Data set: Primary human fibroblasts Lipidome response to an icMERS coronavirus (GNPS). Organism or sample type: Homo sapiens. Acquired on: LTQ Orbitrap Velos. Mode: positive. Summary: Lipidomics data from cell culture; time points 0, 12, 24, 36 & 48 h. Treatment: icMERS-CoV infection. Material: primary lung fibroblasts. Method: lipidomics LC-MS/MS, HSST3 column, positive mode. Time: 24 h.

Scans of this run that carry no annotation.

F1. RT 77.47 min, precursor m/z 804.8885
356.420,999 184.029,67 787.812,43 786.833,38 745.688,28 357.306,26
746.630,20 338.364,16 591.495,12 769.650,12 650.877,11

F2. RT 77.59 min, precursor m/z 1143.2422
1126.411,999 1125.231,293 1107.627,161 1083.261,131 1045.328,101 414.210,97
1109.627,91 1103.574,83 750.718,79 1087.161,73 820.062,70 808.870,66
795.000,59 913.770,56 710.864,56 891.755,55 1053.266,51 833.820,51
921.872,50 585.429,50 883.959,47 1069.801,46 955.701,44 1127.229,42
1084.094,40 1108.439,39 855.945,39 919.955,38

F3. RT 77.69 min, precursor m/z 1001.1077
184.073,999 502.458,173 763.306,155 991.347,151 163.934,141 495.116,139
380.122,137 994.234,136 856.905,136 107.975,135 478.523,135 540.231,134
560.264,132 212.238,132 790.734,131 566.793,125 341.058,123 338.171,114

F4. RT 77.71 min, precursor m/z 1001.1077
983.156,999 984.291,631 941.878,254 914.088,123 927.983,118 940.654,105
964.900,101 884.324,100 840.818,69 912.983,66 956.264,61 971.489,61
959.556,59 786.875,56 812.804,55 415.340,54 777.690,53 604.174,50
833.029,49 859.039,49 969.215,48 745.427,47 868.908,47 965.527,45
934.468,44 929.885,44 944.105,43 818.772,42

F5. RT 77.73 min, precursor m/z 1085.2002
1067.323,999 1068.344,818 1050.312,366 1025.214,170 799.945,147 791.916,133
1073.920,128 994.058,125 1023.487,115 700.737,105 1027.397,105 716.791,100
1026.191,97 834.049,94 1041.290,90 676.618,86 1043.232,83 336.826,79
1035.661,78 916.563,77 896.077,68 1051.337,68 684.731,67 782.381,65
1024.325,64 391.464,63 1033.629,63 636.104,62

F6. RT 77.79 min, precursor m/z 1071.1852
1054.287,999 1053.446,671 1013.104,158 1011.192,110 1052.274,93 1055.122,52
983.777,45 986.128,44 997.189,39 953.828,39 768.193,37 921.080,36
843.942,34 685.187,30 707.564,29 819.758,28 591.690,27 730.904,27
267.041,27 920.306,27 740.202,27 1049.802,26 432.691,26 986.833,26
1012.002,25 888.998,25 602.201,25 308.196,24

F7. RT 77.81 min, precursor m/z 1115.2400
1097.443,999 1017.413,233 863.743,187 1055.378,178 1098.351,137 845.090,126
1083.618,90 846.946,82 1076.450,70 1099.129,69 947.022,61 1069.543,53
1014.979,50 923.627,48 996.301,47 808.449,46 1002.328,44 940.304,41
989.220,41 297.113,41 666.175,41 698.959,40 572.747,39 944.940,39
1026.917,37 925.910,37 1026.300,36 1079.870,36

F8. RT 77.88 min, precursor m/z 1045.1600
1027.202,999 1028.148,724 984.981,434 987.084,308 985.985,272 894.913,218
982.355,152 783.595,149 948.120,141 605.718,139 999.340,139 1010.277,131
939.262,127 753.755,118 1037.009,115 921.139,114 772.631,113 1008.345,113
577.590,111 1017.394,109 792.593,105 912.461,105 791.745,101 1009.095,100
615.609,93 796.797,90 553.342,87 808.585,86

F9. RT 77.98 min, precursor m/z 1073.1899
1056.359,999 1055.166,560 1015.066,229 1014.066,197 1038.206,176 891.067,170
922.925,144 1054.014,131 1013.044,122 988.844,121 998.947,111 1037.098,94
535.328,85 843.114,82 1041.296,78 537.745,75 954.966,74 1044.767,74
927.940,72 912.857,69 767.805,67 676.851,64 672.876,64 943.723,63
1016.014,62 975.716,61 1029.131,61 773.273,60

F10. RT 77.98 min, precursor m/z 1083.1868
1083.184,999 184.073,244 123.117,74 284.759,51 106.887,45 634.765,43
113.998,40 894.662,40 214.895,39 112.045,38 152.861,38 827.582,38
855.663,38 202.956,33 659.541,32 432.440,32

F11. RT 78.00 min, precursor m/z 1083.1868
1066.326,999 1065.303,987 1023.286,287 1048.292,212 1021.219,148 798.984,140
1016.757,138 1053.478,136 1024.134,124 1041.257,107 787.915,104 978.097,100
520.755,98 686.697,96 754.147,95 1052.348,95 1073.957,93 1022.153,90
896.013,86 1060.959,85 875.012,82 1051.157,80 743.177,80 1038.294,76
996.320,74 1013.154,71 796.092,69 985.350,68

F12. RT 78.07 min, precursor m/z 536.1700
299.061,999 281.051,594 415.036,577 149.045,420 476.870,169 359.028,160
167.055,132 344.976,130 223.063,105 503.106,100 221.084,96 341.017,81
417.856,71 239.094,56 326.964,31 320.919,26 147.065,25 297.082,25
225.042,20 322.915,16 358.846,15 355.069,15 451.861,15 434.860,13
302.908,11

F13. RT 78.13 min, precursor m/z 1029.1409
1012.294,999 1011.198,375 969.413,115 998.937,68 971.023,53 1003.466,48
855.967,42 970.137,36 986.095,35 896.854,33 641.452,30 851.969,30
781.771,29 772.809,29 898.872,28 984.252,27 577.686,27 946.972,27
371.283,27 993.299,26 967.706,26 894.741,24 719.106,24 887.777,24
881.032,23 780.691,22 828.893,22 932.184,22

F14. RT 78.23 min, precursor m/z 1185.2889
1168.412,999 1167.491,475 1125.268,179 1169.190,143 596.430,98 1067.542,97
978.128,82 863.897,81 961.752,79 1053.385,77 1100.150,74 1107.230,70
479.309,61 1003.502,58 1008.462,56 1103.169,56 901.230,53 606.711,52
544.923,52 728.821,52 963.122,49 1110.270,48 824.854,46 850.972,45
1124.305,44 1126.119,44 881.339,42 476.519,42

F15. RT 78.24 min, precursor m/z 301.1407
301.141,999 240.232,494 282.315,183 277.826,103 241.944,82 109.100,80
240.943,69 138.000,56 123.115,52 170.976,48 231.133,47 276.813,45
296.007,42 132.988,41 259.757,39 159.045,39 132.173,35 141.864,35
190.781,34

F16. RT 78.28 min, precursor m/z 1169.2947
1151.434,999 1133.391,480 1134.773,449 1110.256,448 1125.421,342 1152.482,317
1082.122,216 1123.481,205 507.516,175 921.167,162 1094.147,161 1161.063,159
1130.338,153 827.033,150 1056.461,148 880.701,147 955.870,146 524.852,139
743.696,133 857.696,130 1081.489,128 516.530,125 1038.135,124 1112.404,123
803.177,120 1126.137,118 1139.216,110 664.878,109

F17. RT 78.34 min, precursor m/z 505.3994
487.522,999 496.964,206 445.311,196 283.155,94 447.354,93 469.566,88
417.250,82 282.173,74 443.495,55 431.283,54 281.163,51 462.303,43
461.523,42 223.161,40 448.364,40 429.527,35 411.372,35 313.198,30
275.341,27 221.096,26 355.163,25 357.371,24 464.669,24 296.353,24
343.181,24 485.826,23 335.243,21 293.282,21

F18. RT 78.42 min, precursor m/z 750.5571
732.574,999 390.350,917 364.338,860 387.255,608 626.742,364 361.339,324
733.718,288 392.409,238 707.689,231 595.731,228 596.779,228 609.636,136
661.177,117 652.742,113 630.658,107 741.648,106 692.743,104 714.792,101
690.569,90 702.700,89 365.339,87 661.962,86 388.337,77 624.969,76
608.715,75 662.872,70 705.357,63 627.519,63

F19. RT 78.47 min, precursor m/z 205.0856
187.181,999 149.069,661 188.112,252 163.116,168 144.163,143 162.140,126
109.126,105 104.973,92 122.916,68 51.062,58 143.141,47 133.999,36
142.072,32 145.131,21

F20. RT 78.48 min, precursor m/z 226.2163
167.163,999 166.171,582 86.100,328 208.191,283 100.108,248 141.071,244
209.177,183 150.180,158 123.124,56 168.030,45 155.097,45 180.153,38
169.192,38 184.142,36 192.195,33 165.127,26 184.982,25 141.993,23
122.111,22 190.078,17 164.138,17 193.167,16 151.152,15 148.102,15
210.145,13 154.181,13 136.167,12 180.880,10

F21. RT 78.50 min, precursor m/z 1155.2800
1137.246,999 1138.241,462 1120.645,204 1109.391,191 1110.280,161 567.013,157
1092.998,152 1067.276,151 576.134,137 935.917,129 1005.865,112 1152.232,112
577.320,110 1023.402,109 997.318,107 1108.609,104 729.780,99 894.185,98
856.044,96 968.036,94 820.902,93 389.469,89 933.293,86 727.941,86
612.768,85 1061.593,81 368.284,79 1043.298,77

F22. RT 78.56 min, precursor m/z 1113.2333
1095.195,999 1104.391,415 1096.248,286 1053.073,226 1051.230,166 997.725,160
985.486,156 792.935,149 963.111,136 394.232,134 1070.628,130 725.544,129
619.683,128 1037.059,126 939.212,125 940.799,125 1081.377,123 1067.109,118
1010.982,117 752.025,112 763.840,97 803.327,97 1079.093,96 1034.419,95
1085.036,83 825.243,83 911.537,83 652.987,65

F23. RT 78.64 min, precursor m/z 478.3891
460.426,999 461.342,667 418.754,177 443.438,175 419.432,129 420.434,123
404.416,119 432.356,92 365.436,91 417.685,88 434.013,87 352.278,76
390.373,73 469.699,67 437.190,60 394.338,57 421.363,52 361.006,50
472.707,49 415.366,47 364.333,46 436.407,45 391.445,43 462.240,41
377.372,40 349.306,38 399.299,38 416.200,37

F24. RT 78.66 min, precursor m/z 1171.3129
1153.179,999 1111.237,608 1112.188,416 1155.820,398 985.524,296 1135.605,286
1077.646,268 837.925,249 919.962,247 955.296,228 467.467,215 1002.476,215
869.928,210 1127.224,207 904.695,201 969.971,197 789.507,195 1021.641,191
1136.215,183 501.461,168 1162.547,168 851.012,162 1025.367,157 1104.062,154
1133.403,153 352.431,146 459.264,143 923.119,141

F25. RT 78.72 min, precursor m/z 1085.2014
1068.195,999 1067.200,790 1025.146,228 1050.313,154 1025.879,142 1011.214,135
999.763,123 1039.265,122 953.290,105 832.939,102 817.000,97 969.432,95
615.458,89 839.033,81 785.426,80 783.694,77 1038.369,77 1048.922,76
692.406,74 1040.255,74 745.933,69 1046.535,69 1041.843,67 1069.982,62
1023.384,60 675.531,59 793.706,58 657.582,58

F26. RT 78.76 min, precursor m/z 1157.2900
1140.344,999 1139.313,761 1097.341,233 1054.952,219 349.334,186 909.998,177
1018.344,173 765.772,171 1094.388,159 1113.958,157 750.934,146 969.038,146
1093.126,144 1124.302,139 1095.133,131 837.853,124 1083.295,123 682.773,121
1077.438,118 1069.127,111 670.039,107 1082.353,106 1073.394,102 605.064,99
740.761,95 1099.289,93 836.678,90 752.826,88

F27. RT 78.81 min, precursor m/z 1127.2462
1109.791,999 1087.587,345 1067.823,238 1110.487,217 1079.692,206 998.301,192
725.723,191 1095.358,181 923.031,171 1053.625,153 1092.392,148 1024.248,138
913.164,136 1030.149,131 687.657,122 814.084,122 844.135,121 625.718,113
757.036,111 969.016,106 427.270,100 775.923,98 905.774,96 1066.899,93
342.332,92 529.016,88 838.958,86 1038.977,85

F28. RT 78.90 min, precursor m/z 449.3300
431.447,999 291.185,497 141.111,420 290.156,398 309.285,232 289.192,225
308.257,211 432.308,185 389.325,180 142.140,174 391.409,154 433.198,101
307.296,98 99.129,94 361.385,85 143.088,84 403.305,73 373.287,57
405.446,49 414.331,40 393.194,39 331.407,34 293.309,33 360.294,32
297.215,32 375.296,30 167.088,30 413.480,29

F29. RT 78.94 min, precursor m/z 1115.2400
1097.339,999 1053.218,426 1091.489,399 1098.194,317 837.833,190 930.073,184
1054.476,183 1025.076,166 961.223,160 777.938,135 889.814,129 1045.378,128
1073.313,123 984.143,122 914.286,118 815.308,117 544.478,116 861.651,113
248.797,112 849.120,104 1055.150,103 991.459,102 1070.257,100 367.295,97
987.130,94 898.963,87 806.905,86 489.325,86

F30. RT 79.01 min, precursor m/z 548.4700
120.995,999 133.086,707 462.156,588 192.840,489 273.747,485 134.898,475
541.242,431 111.114,390

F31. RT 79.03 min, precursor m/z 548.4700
530.607,999 531.506,711 475.416,508 488.241,344 512.605,167 489.411,166
463.734,154 490.186,145 539.936,134 461.281,111 418.221,86 532.443,84
471.217,81 505.393,81 504.525,76 416.867,69 513.383,69 419.389,68
537.557,67 282.298,65 520.488,65 444.162,62 338.411,61 295.208,60
407.671,55 306.194,54 305.203,48 362.298,48

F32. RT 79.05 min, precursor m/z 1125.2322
1107.436,999 1108.502,248 1091.700,153 1073.373,115 1083.512,115 1065.310,115
1063.403,86 1023.435,82 1093.449,81 304.332,80 1000.019,71 968.889,70
1047.538,66 721.867,64 695.428,63 937.748,61 490.464,61 673.881,57
885.364,55 993.418,52 1048.965,52 709.005,51 1061.219,51 1074.794,51
853.073,50 965.159,49 790.779,48 841.262,48

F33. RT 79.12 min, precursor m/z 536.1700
299.061,999 281.051,597 415.036,569 149.045,410 476.869,170 359.028,148
344.976,132 167.055,130 221.084,101 223.063,94 503.106,93 417.857,83
341.017,82 239.094,66 320.919,32 297.082,27 326.965,26 451.862,24
147.065,23 225.043,22 355.069,20 322.915,16 434.859,15 358.845,14
283.030,12 302.909,12

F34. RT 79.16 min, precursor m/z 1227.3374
1210.529,999 1209.205,135 638.638,112 1195.941,99 666.889,88 1211.446,78
1190.643,66 409.204,64 655.541,59 1160.228,56 1150.308,54 1218.271,51
1176.416,47 694.604,46 1184.121,45 938.131,43 568.687,41 889.312,40
1157.271,38 851.048,36 829.634,34 1225.658,34 1097.662,33 1129.609,32
931.825,31 1110.928,30 1095.662,30 639.700,29

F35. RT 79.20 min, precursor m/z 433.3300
98.984,999 210.950,273 208.953,221 320.919,41 322.916,38 212.946,30
123.117,15 363.024,12 149.024,12 109.101,11

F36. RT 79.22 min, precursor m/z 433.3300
321.006,999 322.987,786 275.125,349 289.251,314 415.318,263 127.112,162
141.120,156 416.315,149 210.972,133 319.003,121 209.041,88 322.022,83
307.187,78 293.358,73 323.914,69 149.059,44 345.423,41 373.420,34
320.373,24 375.427,18 213.062,17 363.332,17 343.317,17 387.452,15
359.342,15 271.187,15 423.991,15 397.208,15

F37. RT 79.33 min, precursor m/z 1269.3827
1252.434,999 1251.351,501 921.074,219 1209.427,212 1234.797,171 1253.267,169
1062.977,162 1233.360,157 1137.179,148 1225.731,142 1112.159,130 1212.320,127
1199.166,127 1046.113,126 1242.179,110 503.529,106 765.004,102 1023.360,102
795.686,101 606.956,100 533.567,100 865.745,98 998.735,97 667.634,90
1249.751,90 1183.498,87 1145.338,86 1260.255,82

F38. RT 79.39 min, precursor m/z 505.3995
487.534,999 488.367,208 496.851,149 282.048,96 469.519,88 447.020,85
431.392,84 375.415,78 447.743,78 281.088,76 393.148,73 417.246,67
489.118,63 283.098,60 405.390,56 428.329,55 497.674,53 429.442,51
463.557,49 441.150,49 464.318,46 277.711,43 478.469,41 411.277,39
420.305,36 223.068,33 137.121,30 476.667,30

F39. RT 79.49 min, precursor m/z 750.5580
732.882,999 364.288,937 390.305,439 387.281,434 626.721,307 392.279,243
733.743,168 690.617,163 652.691,161 365.243,140 707.755,126 361.423,121
691.809,121 609.654,120 692.681,110 732.231,109 663.804,103 618.476,102
662.547,94 715.724,93 381.360,86 665.564,84 366.393,79 672.672,73
632.736,71 719.432,70 359.364,68 741.538,66

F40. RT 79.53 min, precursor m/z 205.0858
205.087,999 149.132,416 121.101,349 163.110,241 163.076,213 107.086,212
159.119,159 161.955,145 159.873,143 120.004,143 135.831,141 177.157,119

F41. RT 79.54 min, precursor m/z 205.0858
149.066,999 187.220,431 162.989,376 163.944,255 135.163,171 177.128,113
188.050,107 98.116,59 159.118,52 145.143,45 175.193,35 81.014,31
121.071,19 169.127,18

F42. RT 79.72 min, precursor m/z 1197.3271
1179.327,999 1180.435,416 1165.040,220 1176.411,188 1138.243,157 1038.193,155
1137.405,147 763.511,135 1154.187,135 1153.005,132 698.903,129 1191.642,122
1134.280,100 1118.942,100 1170.756,97 1151.508,95 1085.156,92 331.359,88
979.090,82 370.365,80 1168.760,78 916.718,77 1039.412,75 1110.763,73
720.310,71 1083.481,70 481.976,68 975.155,62

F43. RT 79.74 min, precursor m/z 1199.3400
1181.409,999 1139.291,222 1182.343,221 891.266,201 837.748,196 967.208,193
1187.510,190 1086.491,183 970.965,141 865.865,139 894.070,133 1028.665,124
1137.332,122 286.174,120 1140.241,120 1157.252,120 857.036,115 974.672,114
1056.085,114 654.685,113 850.000,105 1030.672,100 1070.423,100 1095.049,98
519.444,97 1172.906,93 758.027,93 638.747,93

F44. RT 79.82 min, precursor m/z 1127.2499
1109.255,999 1067.255,611 1110.267,308 1110.925,257 1069.612,208 927.056,140
1049.303,132 1041.558,126 998.640,124 618.719,120 1080.143,120 755.491,113
911.445,112 1013.085,107 1024.083,102 1081.263,98 1091.949,97 784.906,90
718.895,89 732.021,86 1101.487,85 952.063,84 815.337,83 807.920,81
727.310,75 355.441,73 1068.986,71 729.633,70

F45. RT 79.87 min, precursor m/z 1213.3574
1195.363,999 1178.219,201 1196.320,188 1165.233,174 1204.276,131 878.818,120
884.032,109 640.660,106 828.942,104 942.275,97 1027.034,95 1150.508,83
753.196,80 1158.393,77 1180.429,76 590.747,75 830.772,74 650.548,74
875.634,69 1081.443,67 1125.275,64 1167.572,63 577.693,63 491.272,61
973.519,60 880.001,60 459.206,59 983.153,58

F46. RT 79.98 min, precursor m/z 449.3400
431.497,999 291.261,632 290.220,619 141.123,464 289.279,370 142.055,331
432.359,250 389.301,185 309.294,170 433.275,158 413.486,148 143.144,140
391.397,122 365.302,95 308.346,90 361.363,77 99.127,64 393.355,61
385.376,42 409.079,40 406.892,39 292.160,38 335.240,37 237.267,37
165.103,37 235.189,34 370.241,34 351.194,34

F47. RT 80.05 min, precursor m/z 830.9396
830.940,999 184.073,8

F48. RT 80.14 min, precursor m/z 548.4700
133.085,999 106.882,802 123.117,759 132.986,694 97.102,642 196.042,639
182.880,612 522.580,607 488.256,605 185.938,602 541.394,589 155.931,580
223.170,566 136.161,520

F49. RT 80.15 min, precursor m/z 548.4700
530.615,999 531.475,735 475.560,565 489.432,184 488.513,153 471.444,107
513.476,85 490.341,82 362.052,70 305.268,66 504.466,66 502.490,64
341.309,64 380.386,64 491.483,62 401.283,61 463.292,59 418.234,57
512.255,56 503.437,56 529.770,54 327.354,52 514.525,51 295.254,51
436.430,47 539.844,46 461.532,44 343.190,42

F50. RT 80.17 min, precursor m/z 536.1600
299.062,999 281.051,606 415.036,584 149.045,394 476.870,184 359.028,166
503.107,139 344.976,123 167.055,116 223.063,98 221.084,91 341.018,81
417.857,74 239.095,69 297.082,34 326.965,29 320.919,27 147.066,24
451.861,21 355.070,21 225.042,16 434.862,15 358.845,13 322.916,13
283.030,11

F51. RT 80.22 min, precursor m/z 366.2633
348.353,999 349.344,538 306.185,219 307.183,158 323.365,145 324.369,116
280.313,76 320.393,68 279.310,65 330.411,54 254.295,53 331.396,51
298.241,51 203.174,47 238.145,46 271.316,44 180.198,42 123.112,42
325.254,41 193.250,40 198.172,39 292.040,38 122.113,37 212.212,36
276.263,34 282.976,33 264.313,32 208.173,32
